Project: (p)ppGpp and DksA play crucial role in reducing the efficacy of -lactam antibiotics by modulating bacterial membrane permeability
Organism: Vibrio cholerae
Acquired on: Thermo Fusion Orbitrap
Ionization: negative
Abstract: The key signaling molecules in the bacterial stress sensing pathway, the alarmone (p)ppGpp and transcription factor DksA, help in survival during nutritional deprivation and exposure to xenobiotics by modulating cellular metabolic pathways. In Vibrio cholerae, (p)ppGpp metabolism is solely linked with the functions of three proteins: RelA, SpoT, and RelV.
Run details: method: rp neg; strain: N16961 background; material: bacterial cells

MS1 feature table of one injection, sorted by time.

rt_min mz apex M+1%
9.74 615.0449 3.7e4 -
9.74 613.0292 3.7e4 -
9.74 469.0092 3.7e4 -
9.74 561.0169 3.6e4 -
9.77 605.0043 6.7e4 -
9.77 633.0356 5.5e4 -
9.77 390.9811 4.4e4 -
9.77 579.0075 4.1e4 -
9.77 514.9951 3.6e4 -
9.80 581.0229 4.4e4 -
9.80 487.0000 3.7e4 -
9.80 564.9917 3.6e4 -
9.80 701.0234 3.6e4 -
9.83 543.0073 3.7e4 -
9.83 552.9919 3.7e4 -
9.83 511.0007 3.6e4 -
9.86 249.1531 4.1e4 -
9.89 702.5084 5.0e4 43
9.89 584.9979 4.5e4 -
9.92 266.1035 2.1e5 -
9.92 850.4831 7.4e4 51
9.98 215.1653 1.6e5 -
9.98 485.2829 5.1e4 33
10.04 233.1548 3.6e5 -
10.04 275.1655 1.8e5 -
10.04 295.1375 8.3e4 19
10.04 777.5040 4.1e4 43
10.10 283.1375 1.7e5 15
10.13 293.1796 1.5e5 -
10.13 313.2386 8.2e4 -
10.16 714.5084 5.3e6 44
10.16 719.4870 1.8e6 41
10.16 782.4956 3.8e5 43
10.16 100.9334 9.5e4 -
10.16 632.4301 4.9e4 34
10.19 241.1810 1.8e5 -
10.19 422.2316 9.3e4 28
10.19 704.4878 7.7e4 38
10.19 466.2577 5.3e4 -
10.19 676.4927 4.1e4 48
10.28 265.1480 5.8e7 14
10.28 333.1354 5.3e5 13
10.28 980.6638 6.8e4 -
10.28 553.2851 6.2e4 -
10.28 350.1256 5.1e4 -
10.28 266.3013 4.6e4 -
10.28 401.1227 4.4e4 -
10.30 307.1585 4.6e5 14
10.39 297.1531 1.4e7 17
10.39 424.2470 5.4e5 20
10.39 250.1450 1.6e5 15
10.39 309.1532 1.6e5 17
10.42 365.1405 2.3e5 17
10.45 276.1607 3.6e5 16
10.45 511.3042 3.9e4 32
10.48 243.1967 1.8e5 -
10.48 473.2827 1.8e5 26
10.48 678.4719 7.5e4 38
10.51 455.2416 8.6e4 19
10.51 267.1967 3.9e4 -
10.54 450.2628 3.1e6 23
10.54 518.2502 1.4e5 23
10.54 297.2437 6.6e4 -
10.54 784.5122 6.5e4 48
10.54 787.4747 5.0e4 -
10.57 716.5240 9.4e5 42
10.57 377.1616 1.3e5 -
10.57 756.4802 6.8e4 39
10.57 759.5186 4.0e4 44
10.60 309.1745 7.8e6 15
10.62 279.1637 1.4e5 16
10.65 323.1686 1.6e5 18
10.65 455.2417 7.1e4 -
10.65 321.1741 6.5e4 -
10.68 269.2124 1.7e6 18
10.68 762.4389 3.7e4 -
10.71 311.1688 2.6e7 19
10.71 275.1689 6.4e5 14
10.71 379.1561 2.9e5 19
10.74 353.2004 2.7e6 17
10.80 362.2467 8.0e4 -
10.83 688.4924 1.3e6 41
10.83 397.2266 1.2e6 20
10.83 754.4645 6.0e4 43
10.86 421.2267 2.3e6 21
10.86 686.4768 1.5e6 41
10.86 407.2206 3.6e4 28
10.89 481.2573 6.9e5 24
10.92 662.4769 2.6e6 38
10.92 441.2529 4.5e5 23
10.92 452.2784 2.3e5 21
10.95 485.2791 1.6e5 20
10.95 730.4644 1.0e5 36
10.98 660.4612 5.5e5 39
11.01 293.1795 1.0e7 15
11.01 529.3054 5.6e4 -
11.01 361.1669 5.3e4 -
11.01 337.1843 4.6e4 24
11.04 335.1898 4.5e4 -
11.06 325.1845 1.7e7 20
11.06 452.2783 3.0e6 23
11.06 478.2941 2.6e5 -
11.06 271.2283 1.3e5 -
11.06 520.2659 7.6e4 -
11.06 778.4704 3.8e4 -
11.09 325.2449 2.2e5 -
11.09 325.2497 2.0e5 -
11.09 325.1194 2.0e5 -
11.09 325.1106 2.0e5 -
11.09 325.2545 1.9e5 -
11.09 325.1150 1.8e5 -
11.12 403.3066 6.4e4 -
11.15 742.5396 2.7e5 46
11.15 393.1719 1.9e5 19
11.15 691.4559 7.0e4 37
11.18 645.4506 7.4e4 41
11.21 478.2941 2.9e6 25
11.21 690.5082 5.1e5 40
11.21 546.2815 1.2e5 -
11.21 68.9955 4.3e4 -
11.24 297.2437 1.9e5 -
11.27 658.4457 1.7e5 40
11.30 271.2280 7.1e4 -
11.33 634.4455 7.5e5 38
11.33 728.5238 2.6e5 44
11.33 702.4333 5.0e4 35
11.36 745.5027 1.2e6 45
11.36 787.4746 4.8e4 43
11.36 813.4903 4.4e4 44
11.36 733.5031 3.9e4 -
11.39 337.2057 9.1e5 17
11.39 409.2363 1.3e5 17
11.45 483.2730 1.5e6 25
11.45 551.2605 4.4e4 22
11.48 339.2001 5.1e6 20
11.48 351.2906 1.4e5 -
11.48 449.3122 1.2e5 22
11.48 407.1876 1.0e5 20
11.48 439.2834 6.2e4 -
11.51 492.3097 1.2e5 -
11.51 80.9747 1.0e5 -
11.51 443.2476 6.7e4 22
11.51 704.4878 6.1e4 48
11.54 660.4613 7.7e5 38
11.54 730.5034 5.2e4 42
11.57 747.5189 5.8e5 44
11.57 702.5083 1.5e5 45
11.57 773.5341 1.5e5 48
11.57 435.2519 5.8e4 -
11.57 728.4488 5.0e4 37
11.60 116.9283 3.6e5 -
11.60 671.4661 3.9e4 41
11.63 115.9205 6.9e5 -
11.63 381.2318 3.7e5 19
11.63 226.9949 5.4e4 -
11.63 101.9336 4.6e4 -
11.63 117.9285 4.2e4 -
11.66 130.9440 4.2e5 -
11.66 100.9334 3.8e5 -
11.66 132.9233 1.2e5 -
11.66 353.1428 4.3e4 -
11.69 509.2887 1.1e6 28
11.69 116.9207 7.9e4 -
11.69 784.5121 5.9e4 49
11.69 131.9442 5.1e4 -
11.69 82.9717 4.3e4 -
11.69 99.9256 3.8e4 -
11.71 158.9784 2.0e5 4
11.71 782.4958 1.7e5 48
11.71 375.2754 1.3e5 -
11.71 110.9756 1.1e5 -
11.71 429.1951 8.0e4 -
11.71 176.9980 5.0e4 -
11.74 425.2581 1.3e5 19
11.74 259.0012 6.2e4 -
11.74 194.9886 4.6e4 -
11.74 209.0043 4.0e4 -
11.74 850.4833 3.8e4 52
11.77 714.5084 2.6e6 43
11.77 632.4301 6.2e4 45
11.77 144.9917 4.0e4 -
11.83 146.9612 9.3e4 -
11.83 844.4665 6.8e4 44
11.83 144.9233 6.7e4 -
11.86 174.9560 1.6e6 4
11.86 304.9142 1.9e5 7
11.86 130.9924 4.7e4 -
11.89 372.9016 1.1e5 7
11.89 160.8419 6.2e4 -
11.89 162.8390 5.4e4 -
11.92 242.9437 3.7e5 5
11.92 164.9272 1.3e5 -
11.92 288.9367 5.5e4 10
11.92 166.9243 4.1e4 -
11.95 136.8720 7.6e4 -
11.95 232.9148 5.1e4 -
11.95 508.8765 4.5e4 -
11.95 321.9044 4.0e4 -
11.98 170.8332 5.1e5 5
11.98 168.8362 3.2e5 -
